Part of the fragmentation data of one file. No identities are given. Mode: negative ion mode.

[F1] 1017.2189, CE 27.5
[79.957,0.209];[95.952,0.123];[96.960,1.000];[150.971,0.022];[152.986,0.069];[180.981,0.021];[225.007,0.034];[241.002,0.204];[379.082,0.020];[637.130,0.024];[1017.219,0.484]

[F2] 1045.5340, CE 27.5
[103.015,1.000];[941.512,0.073]

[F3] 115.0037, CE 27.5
[71.014,1.000];[95.927,0.027];[115.004,0.138]

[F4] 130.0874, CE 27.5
[75.032,0.006];[98.083,0.006];[130.087,1.000]

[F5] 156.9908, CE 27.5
[59.014,1.000];[97.004,0.063];[114.031,0.040]

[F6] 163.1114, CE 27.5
[65.014,0.058];[116.043,0.017];[118.993,0.031];[163.113,1.000]

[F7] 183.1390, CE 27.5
[183.139,1.000]

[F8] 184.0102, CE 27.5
[59.014,0.112];[83.119,0.038];[140.011,0.055];[140.021,0.378];[184.010,1.000]

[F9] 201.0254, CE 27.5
[59.014,1.000];[157.036,0.068];[201.025,0.139]

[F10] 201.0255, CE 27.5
[59.014,1.000];[157.036,0.064];[201.025,0.150]

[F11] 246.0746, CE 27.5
[59.014,0.033];[72.009,0.118];[147.045,0.356];[164.072,1.000];[165.075,0.027];[246.074,0.041]

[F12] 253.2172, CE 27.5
[125.703,0.147];[253.217,1.000]

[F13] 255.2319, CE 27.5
[95.014,0.006];[123.009,0.005];[219.846,0.017];[255.233,1.000]

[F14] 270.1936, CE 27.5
[59.014,0.335];[108.022,1.000];[142.913,0.376];[174.017,0.456]

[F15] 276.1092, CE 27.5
[59.779,0.427];[70.097,1.000]

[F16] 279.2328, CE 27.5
[69.938,0.019];[121.103,0.006];[274.743,0.006];[279.233,1.000]

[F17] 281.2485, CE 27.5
[280.059,0.005];[281.249,1.000]

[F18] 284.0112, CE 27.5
[59.014,0.055];[99.989,0.044];[142.000,1.000];[143.001,0.039];[184.010,0.316];[202.028,0.048];[242.001,0.021];[284.011,0.489]

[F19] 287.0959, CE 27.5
[96.960,1.000];[287.096,0.057]

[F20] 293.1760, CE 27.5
[71.014,0.067];[177.092,0.049];[192.116,0.069];[205.123,0.064];[220.147,0.489];[221.154,1.000];[222.158,0.062];[236.105,0.664];[237.110,0.038];[293.176,0.119]

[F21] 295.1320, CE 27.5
[59.014,0.355];[69.076,0.237];[69.081,0.524];[80.965,0.158];[96.960,0.105];[135.046,0.149];[179.035,0.159];[195.997,0.118];[205.123,0.212];[209.118,1.000];[227.129,0.790];[240.828,0.102]

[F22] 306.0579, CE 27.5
[59.014,0.045];[61.988,1.000];[148.044,0.028]

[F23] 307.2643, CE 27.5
[70.960,0.009];[112.100,0.008];[307.264,1.000]

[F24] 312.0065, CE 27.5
[59.014,0.040];[117.005,0.045];[126.005,0.061];[126.982,0.020];[142.000,0.645];[143.001,0.034];[167.996,0.032];[168.993,0.037];[169.995,1.000];[170.978,0.102];[170.991,0.105];[171.015,0.041];[184.010,0.233];[312.006,0.030]

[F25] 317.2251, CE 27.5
[56.557,0.225];[69.544,1.000];[73.753,0.211];[82.311,0.291];[93.076,0.222];[132.420,0.280];[139.480,0.202];[159.877,0.279];[188.398,0.242];[205.645,0.226];[247.426,0.259]

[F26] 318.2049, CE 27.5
[81.991,0.181];[98.099,0.068];[176.961,0.075];[209.092,0.075];[318.206,1.000]

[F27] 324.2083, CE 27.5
[53.764,0.120];[54.620,0.116];[55.570,0.120];[61.988,0.145];[183.012,1.000];[268.675,0.131]

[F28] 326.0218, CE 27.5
[140.021,0.029];[184.010,1.000];[185.012,0.082];[326.022,0.028]

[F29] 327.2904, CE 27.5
[51.956,0.007];[59.014,0.007];[70.920,0.009];[71.025,0.007];[83.050,0.015];[141.128,0.011];[169.159,0.007];[242.900,0.008];[281.285,0.011];[309.280,0.020];[325.273,0.011];[327.290,1.000]

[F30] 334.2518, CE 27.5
[63.566,0.671];[73.127,0.785];[103.014,1.000];[142.620,0.703];[245.087,0.770];[260.544,0.752];[300.717,0.775]

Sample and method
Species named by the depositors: Rostellularia procumbens
Acquired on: Q Exactive
Study: Reference metabolome of Rostellularia procumbens, several tissues, redundant spectra removed
